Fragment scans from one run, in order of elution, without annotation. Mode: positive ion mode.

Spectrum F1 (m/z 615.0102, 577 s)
108.0742	1
117.0773	2
175.1144	2
347.1677	1
371.2030	1
388.1960	1
389.2062	2
390.2050	1
391.1832	1
405.2001	1
409.2195	1
417.2177	1
438.2394	1
447.2441	2
463.2385	1
505.2756	2
563.3109	2
615.0088	100

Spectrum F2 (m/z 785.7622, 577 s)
133.0709	2
144.0597	1
166.0739	2
177.0929	1
349.1415	1
404.1968	1
440.2134	2
454.2191	1
490.2544	1
636.3250	1
637.3381	1
707.3834	1
722.4116	1
731.7235	2
736.7321	2
737.4112	3
753.4067	1
785.7627	100

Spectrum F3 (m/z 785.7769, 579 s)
117.0787	2
133.0749	2
144.0654	2
166.0748	2
177.0963	2
368.6862	2
433.2332	1
491.2692	2
576.3240	1
693.3938	2
695.3998	2
707.7234	3
731.4097	2
731.7484	2
737.4309	1
741.4037	2
741.7538	1
785.7781	100

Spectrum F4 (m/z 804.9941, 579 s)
117.0799	73
157.0909	29
157.1070	38
175.1153	65
186.1071	27
313.1676	30
331.1776	26
389.2138	89
447.2519	100
505.2889	80
506.2902	27
563.3223	80
564.3279	29
621.3597	58
622.3624	29
679.3960	68
737.4368	45
795.4679	29

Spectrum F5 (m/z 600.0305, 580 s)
99.0733	2
108.0792	2
117.0849	3
175.1211	2
313.1751	2
331.1862	1
366.2054	1
389.2269	3
405.2189	2
409.2345	2
419.2346	2
447.2628	3
453.2603	2
477.2750	3
563.3412	2
564.3427	1
593.3547	2
600.0290	100

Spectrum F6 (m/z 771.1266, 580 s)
133.0780	1
144.0689	2
177.1002	1
188.0923	1
233.1638	1
388.2124	1
393.1859	1
418.2380	1
419.2340	1
435.2192	1
440.2371	1
468.7700	1
490.2897	1
722.4325	2
722.7638	2
751.4384	1
769.1078	1
771.1270	100

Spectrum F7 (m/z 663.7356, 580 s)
115.0672	2
117.0854	2
201.1217	1
366.2105	1
389.2220	2
391.2004	2
405.2201	1
419.2366	2
421.2115	1
432.2338	1
447.2622	2
453.2625	2
477.2727	2
505.2973	2
521.2923	2
637.3730	1
661.7033	1
663.7335	100

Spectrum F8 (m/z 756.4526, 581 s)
117.0832	1
133.0766	1
177.1040	1
195.0993	1
233.1618	1
349.1593	1
425.2338	1
432.2431	1
446.7596	1
497.2834	1
555.3221	1
609.3414	1
703.0866	1
707.4183	1
708.0875	2
711.4150	1
754.0956	1
756.4531	100

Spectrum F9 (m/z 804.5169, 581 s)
115.0683	46
117.0834	88
175.1227	54
233.1600	38
371.2171	35
389.2261	100
447.2632	98
505.3028	88
563.3400	94
621.3768	81
679.4174	67
737.4567	38
738.4639	38
756.4539	52
756.7857	44
757.1155	35
795.4922	60
801.1432	46

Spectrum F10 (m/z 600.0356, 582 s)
99.0749	1
117.0844	1
289.1483	1
313.1852	1
366.2099	1
371.2208	1
375.2122	1
389.2277	1
409.2478	1
419.2395	1
433.2556	1
447.2657	2
453.2672	1
503.2933	1
505.3048	1
563.3420	2
593.3501	2
600.0353	100

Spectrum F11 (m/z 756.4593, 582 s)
115.0704	1
117.0830	1
144.0702	1
177.1050	2
374.2102	1
381.2183	1
405.2220	1
417.2400	1
439.2466	1
461.2645	1
491.2960	1
505.2985	1
537.2954	1
621.3762	1
623.3704	1
702.4216	1
707.7604	1
756.4610	100

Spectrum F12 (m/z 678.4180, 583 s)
115.0694	1
117.0852	1
175.1235	1
367.2033	1
371.2246	1
380.2252	1
389.2309	1
396.2195	1
409.2478	1
447.2705	2
454.2590	1
505.3109	1
541.3136	1
563.3474	1
595.3408	1
621.3895	2
653.3784	1
678.4185	100

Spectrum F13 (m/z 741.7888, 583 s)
89.0568	1
115.0698	1
177.1061	1
403.2195	1
419.2413	1
453.2660	1
461.2655	1
463.2651	1
519.2980	1
563.3387	1
682.3995	1
692.7469	1
693.0889	1
693.4280	2
695.4206	1
738.7714	1
739.4324	1
741.7885	100

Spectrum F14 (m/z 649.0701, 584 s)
108.0801	1
117.0847	3
175.1243	2
177.1055	1
389.2318	2
405.2279	2
431.2518	1
446.2574	1
447.2719	2
477.2845	1
491.2914	1
505.3074	1
507.2903	1
521.2958	1
563.3468	1
621.3819	1
647.3999	1
649.0684	100

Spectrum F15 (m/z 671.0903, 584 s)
117.0854	70
133.0795	57
305.1406	80
363.1812	50
389.2325	80
396.2212	69
409.2450	56
421.2206	58
425.2395	75
447.2715	80
454.2593	100
483.2797	55
505.3087	50
512.8038	48
541.3149	42
541.8239	44
648.7306	66
649.0662	87

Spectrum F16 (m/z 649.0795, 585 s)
115.0707	1
117.0875	1
331.2000	1
371.2242	1
381.2208	1
389.2369	2
391.2184	1
410.2405	1
435.2446	1
438.2700	1
446.2663	1
447.2770	2
505.3171	1
565.3340	1
609.3548	1
621.3935	1
631.6426	1
649.0795	100

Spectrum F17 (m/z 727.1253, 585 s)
117.0866	1
347.1881	1
363.1867	1
381.2206	1
391.2167	1
419.2484	1
432.2481	1
446.2691	1
468.2836	1
475.2811	1
493.2845	1
623.3734	1
651.4083	1
678.0972	1
678.4260	1
678.7620	2
725.4429	1
727.1259	100

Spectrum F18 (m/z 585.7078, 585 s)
108.0797	1
115.0707	1
117.0854	1
175.1285	1
259.1381	1
317.1842	1
344.2004	1
373.7270	1
375.2181	2
389.2341	3
433.2613	2
447.2763	3
505.3199	1
549.3427	2
563.3539	1
583.8566	2
584.1115	1
585.7070	100

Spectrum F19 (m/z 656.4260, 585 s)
117.0868	75
133.0815	71
151.0817	53
233.1668	41
319.1624	50
345.1985	49
377.2017	39
389.2386	66
403.2331	94
432.2566	55
435.2421	43
447.2762	100
461.2755	81
461.7734	42
490.2956	69
490.7984	56
505.3153	60
634.4008	43

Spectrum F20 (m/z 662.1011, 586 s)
117.0869	56
313.1878	30
319.1625	34
377.1993	31
389.2382	71
432.7520	30
447.2745	52
448.2829	30
461.2738	45
490.2939	49
505.3177	54
519.3138	30
563.3574	34
621.3960	37
658.4111	100
658.7433	56
659.0774	59
659.4161	53

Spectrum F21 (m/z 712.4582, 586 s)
117.0891	2
319.1667	1
361.2132	1
374.2179	1
403.2418	1
405.2353	1
419.2521	1
431.2581	1
439.2692	1
483.2897	1
493.2795	1
519.3163	1
651.4138	1
663.4258	2
663.7612	1
664.0972	2
710.4546	1
712.4584	100

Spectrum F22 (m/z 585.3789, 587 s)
115.0716	2
175.1298	1
313.1907	2
357.2163	1
373.2333	1
389.2407	3
409.2577	1
429.2668	1
431.2722	1
433.2647	1
459.7869	1
460.2904	1
496.8186	1
505.3181	2
549.3484	3
563.3703	2
583.8635	2
585.3784	100

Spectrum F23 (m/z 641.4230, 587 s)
313.1925	38
333.1798	41
351.2196	39
380.2365	37
381.2264	71
389.2420	100
409.2549	39
410.2503	72
438.2785	41
439.2694	36
439.7675	36
447.2814	83
468.2904	41
497.3073	65
505.3236	43
526.8264	37
555.3455	35
563.3596	49

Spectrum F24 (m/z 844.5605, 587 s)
117.0887	2
175.1294	1
186.1208	1
331.2013	1
389.2414	1
447.2813	2
505.3218	2
563.3662	1
621.4031	1
679.4428	1
680.4593	1
737.4863	1
741.8074	1
790.1743	1
790.5047	1
790.8389	1
841.8923	1
844.5623	100

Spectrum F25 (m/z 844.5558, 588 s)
117.0871	1
175.1273	1
215.1384	1
233.1688	1
389.2396	1
447.2790	2
505.3184	2
563.3607	1
564.3638	1
621.3977	2
679.4380	1
737.4782	1
738.4820	1
790.1671	2
790.4961	3
790.8271	1
795.5176	1
844.5566	100

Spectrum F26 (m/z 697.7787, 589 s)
99.0764	1
108.0818	1
117.0868	1
197.1084	1
347.1911	1
388.2292	1
389.2411	1
405.2328	1
417.2487	1
446.7741	1
449.2557	1
453.2805	1
507.2959	1
649.0751	1
649.7502	1
651.4064	1
695.4290	1
697.7787	100

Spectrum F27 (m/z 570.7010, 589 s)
117.0885	3
184.8807	1
215.1374	1
313.1872	1
331.2000	1
351.2143	2
380.2354	2
389.2374	3
409.7514	1
429.2692	1
438.2749	2
447.2782	2
496.3160	1
505.3216	3
506.3194	1
563.3594	2
565.3543	1
570.6995	100

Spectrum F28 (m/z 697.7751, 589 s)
115.0724	1
117.0871	1
133.0811	1
175.1277	1
391.2164	1
419.2481	1
425.2539	1
447.2748	1
461.2709	1
491.2977	1
519.8134	1
563.3597	1
609.3612	1
623.3785	1
649.4153	1
679.4363	1
695.4268	1
697.7750	100

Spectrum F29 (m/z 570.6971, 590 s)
99.0790	1
117.0869	2
371.2294	1
380.7273	2
389.2407	3
409.2527	1
409.7576	1
447.2750	4
448.2816	1
467.2912	2
487.2985	1
496.3108	2
503.3059	2
505.3132	5
506.3160	2
526.3412	1
563.3573	2
570.6971	100

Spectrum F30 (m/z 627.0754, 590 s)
115.0699	48
117.0879	48
313.1878	73
359.2099	55
371.2266	65
380.2318	100
388.2313	73
388.7305	49
389.2377	82
405.2328	77
417.2456	87
446.2701	71
447.2787	77
467.2916	46
475.2909	59
475.7872	50
505.3173	71
562.3532	49

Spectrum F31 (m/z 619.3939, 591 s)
108.0802	1
117.0860	1
361.2056	1
371.2235	1
380.2323	1
389.2360	1
409.2542	1
419.2464	1
424.2572	2
438.2678	1
447.2765	2
477.9695	1
505.3151	2
511.3168	1
535.3232	1
539.9847	3
563.3571	1
619.3937	100

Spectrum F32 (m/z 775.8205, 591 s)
133.0817	2
157.1138	1
175.1276	1
177.1080	2
319.1631	1
338.1877	1
345.1976	2
374.2136	1
417.2461	2
425.2539	1
468.2734	1
637.3944	1
712.1142	2
721.4532	1
726.7939	2
727.1227	3
727.4594	2
775.8212	100

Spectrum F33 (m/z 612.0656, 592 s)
175.1248	44
233.1644	36
313.1903	38
361.2072	67
366.2166	36
389.2355	91
395.2401	63
409.2502	77
419.2474	73
424.2539	56
424.7558	45
447.2779	100
453.2789	68
467.2906	43
477.2848	42
482.2972	54
505.3158	65
609.6236	55

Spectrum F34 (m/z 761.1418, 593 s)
117.0862	1
144.0718	1
425.2411	1
446.2735	1
454.2608	1
468.2776	1
476.2712	1
491.2995	1
609.3528	1
651.4100	2
697.4366	1
712.1118	1
712.4427	3
712.7774	2
713.1097	2
758.4625	1
758.7764	1
761.1411	100

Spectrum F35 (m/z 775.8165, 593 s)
87.0387	2
115.0710	2
133.0811	1
177.1067	1
188.0990	2
374.2118	1
389.2284	2
396.7199	2
425.2447	2
433.2505	2
447.2667	2
607.3784	1
712.4287	1
721.4393	2
723.4456	2
726.7821	2
727.1187	2
775.8163	100

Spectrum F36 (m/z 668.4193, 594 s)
115.0699	1
117.0859	1
175.1262	1
233.1636	1
389.2315	1
391.2128	1
402.2437	1
433.2529	1
439.2583	1
446.2625	1
447.2735	1
493.2775	1
565.3219	1
607.3787	1
609.3499	1
621.3887	1
665.4106	1
668.4186	100

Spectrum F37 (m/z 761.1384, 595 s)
117.0856	1
133.0795	2
144.0709	1
233.1631	1
374.2060	1
447.2725	1
461.2636	1
490.2902	1
497.2909	1
569.3404	1
607.3792	1
621.3837	1
682.7622	1
712.4359	2
712.7781	1
753.4547	1
759.4459	1
761.1385	100

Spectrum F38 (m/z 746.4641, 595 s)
117.0856	1
133.0795	2
175.1256	1
233.1640	1
366.2161	1
417.2416	1
439.2597	1
483.2808	1
667.3953	1
682.7558	1
692.4173	1
697.4236	2
697.7699	2
698.1007	3
698.4434	2
727.4172	1
743.4438	1
746.4648	100

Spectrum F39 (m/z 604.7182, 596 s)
115.0695	1
380.2296	1
389.2383	2
400.2484	1
409.2479	1
431.2657	2
433.2604	1
438.2684	1
447.2731	3
467.2854	1
491.2978	2
496.3093	1
503.2964	1
505.3164	1
561.3436	1
563.3535	3
602.1163	1
604.7176	100

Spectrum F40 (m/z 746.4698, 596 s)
117.0871	1
133.0817	1
377.1967	1
405.2313	1
425.2435	1
432.2463	1
447.2682	1
461.2671	1
468.2755	1
475.2747	1
504.3047	1
637.3884	1
667.4047	1
697.4412	1
697.7725	1
698.1092	1
741.4341	1
746.4700	100

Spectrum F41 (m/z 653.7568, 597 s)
115.0715	1
117.0883	1
175.1293	1
186.1210	1
313.1893	1
330.1881	1
389.2406	1
405.2369	1
446.2709	1
447.2799	1
463.2749	1
504.3095	1
504.8155	1
505.3224	1
533.3333	1
563.3613	1
621.4008	1
653.7560	100

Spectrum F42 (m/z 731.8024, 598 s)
117.0884	1
359.2102	1
388.2361	1
389.2335	1
410.2462	1
454.2721	1
461.2779	1
463.2751	1
468.2899	2
483.2957	1
519.3198	1
526.3287	1
653.7509	1
682.7687	1
683.1112	1
683.4362	2
683.7794	1
731.8029	100

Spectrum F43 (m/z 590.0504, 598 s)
108.0822	1
117.0870	1
157.1178	1
175.1318	1
313.1892	1
351.2148	1
380.2354	2
389.2388	3
409.2543	2
429.2712	1
438.2774	1
447.2797	3
467.2896	1
505.3246	2
525.8414	1
563.3600	3
564.3594	1
590.0489	100

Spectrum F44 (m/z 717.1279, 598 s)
117.0876	2
133.0847	1
333.1786	1
345.1933	1
391.2188	1
395.2400	1
424.2661	2
453.2788	1
504.3091	1
623.3818	1
651.4096	1
668.0945	2
668.4258	3
668.7676	3
669.1002	2
681.4209	1
695.4343	1
717.1278	100

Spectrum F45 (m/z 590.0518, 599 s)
117.0874	1
157.1189	1
175.1301	1
233.1686	1
331.2030	1
371.2293	1
387.2236	1
389.2423	3
409.2561	1
438.2798	1
447.2794	4
467.7963	1
503.3115	1
505.3253	2
525.3407	1
563.3613	3
582.8831	1
590.0519	100

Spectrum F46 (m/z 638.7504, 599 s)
108.0840	4
115.0726	2
117.0896	2
157.1222	2
175.1291	2
331.2014	2
347.1963	2
389.2421	2
419.2515	2
424.2610	2
447.2826	4
448.2874	2
463.2759	2
505.3224	2
563.3627	2
621.4062	2
635.3982	2
638.7488	100

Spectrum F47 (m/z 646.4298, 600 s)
117.0893	65
175.1292	68
331.2013	64
380.2367	56
388.2343	67
389.2419	100
405.2390	85
409.2595	81
417.2522	97
417.7571	61
438.2751	73
446.2749	66
446.7755	63
447.2806	81
475.2950	95
475.7965	67
505.3210	80
563.3632	59

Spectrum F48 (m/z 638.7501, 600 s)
108.0847	1
115.0707	1
117.0874	1
175.1285	2
233.1712	1
347.1927	1
380.2390	1
389.2399	2
409.2557	1
447.2810	3
453.2786	1
482.3030	1
505.3232	2
506.3289	1
563.3654	1
621.4056	2
635.6495	1
638.7490	100

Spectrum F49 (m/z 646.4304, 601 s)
117.0872	48
233.1708	54
331.1998	47
347.1984	46
380.2360	47
388.2348	59
389.2451	90
405.2369	83
417.2530	100
446.2726	61
446.7741	47
447.2831	80
475.2930	62
504.3187	64
505.3225	59
533.3358	54
563.3596	52
621.4089	45

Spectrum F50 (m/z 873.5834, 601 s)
117.0886	2
186.1226	1
215.1439	1
389.2426	1
447.2842	1
487.3135	1
505.3232	2
563.3748	1
621.4030	3
679.4433	3
702.4608	2
717.1367	1
731.8072	1
737.4872	1
780.1660	1
824.8700	1
853.5720	2
873.5836	100

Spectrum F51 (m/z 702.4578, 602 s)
99.0781	1
108.0853	1
115.0729	1
117.0885	1
133.0835	1
157.1213	1
175.1301	1
233.1698	1
402.2528	1
409.2614	1
419.2534	1
446.2788	1
447.2864	1
505.3225	1
519.3220	1
654.0894	1
695.4402	1
702.4570	100

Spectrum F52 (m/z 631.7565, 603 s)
117.0888	100
361.2131	94
366.2200	68
389.2432	73
395.2421	79
409.2581	67
419.2567	66
424.2628	59
438.2761	61
438.7804	51
447.2841	94
453.2812	56
453.7847	52
467.2994	48
467.7965	43
477.2911	46
482.3018	82
511.3260	49

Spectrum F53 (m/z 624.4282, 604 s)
108.0855	2
117.0926	2
373.2407	2
375.2394	1
389.2540	2
431.7894	1
433.2834	2
447.2970	2
460.3062	1
477.9945	1
491.3251	2
505.3404	2
540.0134	2
549.3629	2
563.3802	2
621.4225	1
622.0352	19
624.4269	100

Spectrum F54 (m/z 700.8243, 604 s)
175.1336	57
377.2201	73
389.2541	59
402.2612	55
403.7507	56
432.2718	64
435.2591	54
438.2899	65
447.2956	68
461.2920	62
505.3415	53
563.3813	59
621.4251	80
653.4319	60
679.4686	58
697.1318	62
697.4643	100
697.8011	57

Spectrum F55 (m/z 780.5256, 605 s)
115.0757	2
393.2100	1
439.2781	1
482.3127	2
490.3140	1
527.3339	2
702.4760	2
702.8071	2
717.1435	2
731.4920	3
731.8300	2
732.1568	2
732.4915	2
736.8405	2
756.4922	1
777.5345	2
778.0568	3
780.5274	100

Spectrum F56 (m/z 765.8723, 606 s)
87.0472	1
89.0635	1
117.0977	1
177.1192	1
361.2292	1
366.2339	2
417.2726	1
439.7888	1
446.2975	1
454.3091	1
461.3030	1
475.3327	1
687.8120	1
716.8328	2
717.1691	4
717.5046	3
717.8423	2
765.8749	100

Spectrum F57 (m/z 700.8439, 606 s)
115.0784	34
151.0903	42
313.2102	33
319.1868	39
389.2643	52
447.3125	51
461.3097	48
490.3281	45
491.3316	35
505.3553	37
519.3489	37
563.3953	41
621.4429	40
679.4867	54
697.1525	86
697.4852	100
697.8226	79
698.1559	52

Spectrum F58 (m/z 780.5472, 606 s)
175.1387	2
367.2305	2
447.3111	1
491.3246	2
548.3817	3
549.3660	2
578.3835	2
585.3994	2
621.4281	1
665.4663	1
702.4944	1
731.8413	2
732.1904	2
736.5167	2
737.2356	2
751.5260	2
777.1871	1
780.5487	100

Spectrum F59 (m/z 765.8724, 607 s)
117.0958	2
175.1410	2
389.2638	1
409.2792	2
439.2999	1
445.2919	1
447.3061	1
469.8092	1
490.3360	2
505.3441	1
606.4075	1
672.8056	2
679.4871	1
711.4828	2
716.8392	1
717.1713	3
717.4981	2
765.8723	100

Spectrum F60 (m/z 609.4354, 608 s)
99.0834	1
117.0965	2
186.1290	1
233.1838	1
313.2113	1
331.2237	1
351.2392	2
371.2528	2
389.2663	4
409.2817	2
438.3003	2
447.3094	2
448.3106	1
496.3495	2
505.3540	3
549.3704	1
563.3986	2
609.4347	100

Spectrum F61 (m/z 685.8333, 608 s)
117.0949	54
389.2661	56
391.2447	46
409.2828	39
439.2928	43
447.3073	100
449.2895	44
468.3151	38
497.3368	46
505.3499	49
526.3631	39
563.3936	52
621.4391	53
679.4826	78
681.4673	43
682.4729	66
682.8109	88
683.1432	38

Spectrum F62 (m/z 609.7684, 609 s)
115.0790	1
117.0960	1
186.1302	1
313.2089	1
331.2195	1
371.2557	1
380.2579	1
389.2633	2
409.2800	1
438.3003	2
447.3097	3
448.3127	1
496.3476	1
505.3502	3
561.3740	1
563.3940	2
564.3957	1
609.7679	100

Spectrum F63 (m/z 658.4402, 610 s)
87.0421	1
117.0904	2
175.1320	1
233.1748	1
366.2297	1
389.2492	2
409.2570	1
429.2770	1
447.2894	2
477.3007	1
482.3065	2
505.3279	1
511.3307	1
540.3515	1
563.3698	1
609.7408	2
621.4058	2
658.4374	100

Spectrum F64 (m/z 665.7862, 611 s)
117.0894	47
175.1325	42
347.1990	77
388.2375	62
405.2417	75
409.7619	44
417.2592	100
446.2816	61
446.7847	50
447.2876	77
453.7873	46
463.2828	45
467.3029	66
475.3017	59
504.3218	59
505.3283	52
563.3707	54
621.4127	55

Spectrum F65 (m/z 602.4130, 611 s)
117.0900	60
313.1962	37
331.2047	47
342.2198	31
351.2205	42
371.2347	32
380.2404	57
380.7407	37
389.2475	88
409.2621	78
409.7653	36
438.2820	80
438.7847	39
447.2882	100
467.3027	50
467.8040	41
503.3145	33
505.3311	40

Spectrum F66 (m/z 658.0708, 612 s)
108.0797	1
157.0920	1
175.1241	1
361.1967	1
380.2239	1
380.7236	1
389.2260	1
409.2400	1
419.2351	1
424.2438	1
447.2668	1
453.2650	1
477.2764	1
505.3045	1
563.3401	1
593.3488	1
651.3871	1
658.0706	100

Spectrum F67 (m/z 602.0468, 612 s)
117.0838	52
313.1797	33
351.2027	69
380.2220	55
380.7232	36
389.2279	92
390.2327	36
409.2415	95
409.7453	63
438.2603	72
438.7594	34
447.2661	100
448.2691	33
467.2797	60
467.7834	43
496.2952	32
505.3062	57
563.3380	47

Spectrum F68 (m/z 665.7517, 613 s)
330.1803	47
359.2029	63
371.2143	57
380.2206	43
388.2210	68
389.2250	63
405.2211	71
409.2410	88
409.7480	42
417.2414	100
417.7399	62
438.2584	58
446.7653	50
447.2654	100
467.2770	47
475.2767	71
504.3006	56
505.3031	58

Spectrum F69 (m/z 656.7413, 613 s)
361.1893	54
389.2206	56
395.2235	58
409.2350	41
419.2291	59
424.2375	58
438.2525	43
447.2596	97
453.2578	59
467.2696	74
477.2647	45
482.2754	40
505.2943	100
511.2915	62
563.3338	44
609.3639	49
621.3688	82
651.3759	66

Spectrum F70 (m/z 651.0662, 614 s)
117.0815	54
366.2002	89
380.2157	54
389.2220	71
395.2202	86
409.2362	91
419.2297	57
424.2390	100
424.7411	86
447.2565	76
453.2567	77
453.7586	63
460.2621	62
477.2656	77
482.2775	68
482.7762	61
496.2902	62
511.2911	59

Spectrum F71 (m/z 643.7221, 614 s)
117.0812	3
186.1082	1
313.1743	2
371.2097	2
375.2048	2
380.2176	1
402.2310	1
409.2322	2
431.2462	1
433.2453	1
447.2562	3
467.2737	1
477.2625	1
491.2809	1
505.2952	2
563.3302	3
607.3482	2
643.7192	100

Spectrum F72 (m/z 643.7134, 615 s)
99.0708	1
117.0803	1
175.1164	1
186.1062	1
313.1672	1
389.2180	2
409.2277	1
431.2395	1
433.2383	2
447.2572	1
489.2781	1
491.2778	1
505.2905	2
549.3118	1
563.3279	1
621.3633	1
642.1006	1
643.7131	100

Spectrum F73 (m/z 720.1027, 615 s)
117.0803	55
186.1093	64
313.1684	49
374.1930	54
389.2160	48
403.2134	48
409.2335	58
432.2301	62
447.2525	87
461.7463	73
490.2671	61
505.2901	50
519.2858	55
621.3629	59
672.7233	56
716.4172	58
716.7457	99
717.0829	100

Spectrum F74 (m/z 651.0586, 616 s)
117.0797	80
172.0949	48
389.2156	67
395.2138	65
402.2185	79
409.2290	76
419.2254	64
424.2337	98
433.2381	62
438.2501	61
447.2516	100
453.2533	63
477.2614	65
482.2667	49
482.7711	53
510.7786	54
511.2910	67
525.3057	46

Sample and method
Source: Mus musculus
Acquired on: maXis
Study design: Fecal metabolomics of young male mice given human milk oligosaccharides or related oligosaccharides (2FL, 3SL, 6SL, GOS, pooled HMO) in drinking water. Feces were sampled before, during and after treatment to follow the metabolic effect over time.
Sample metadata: method: C18 reverse phase, positive ESI LC-MS/MS; material: feces; time: day of treatment: d2; treatment: drinking water only (control); treatment stage: Treatment
Keywords: Metabolomics
Accession: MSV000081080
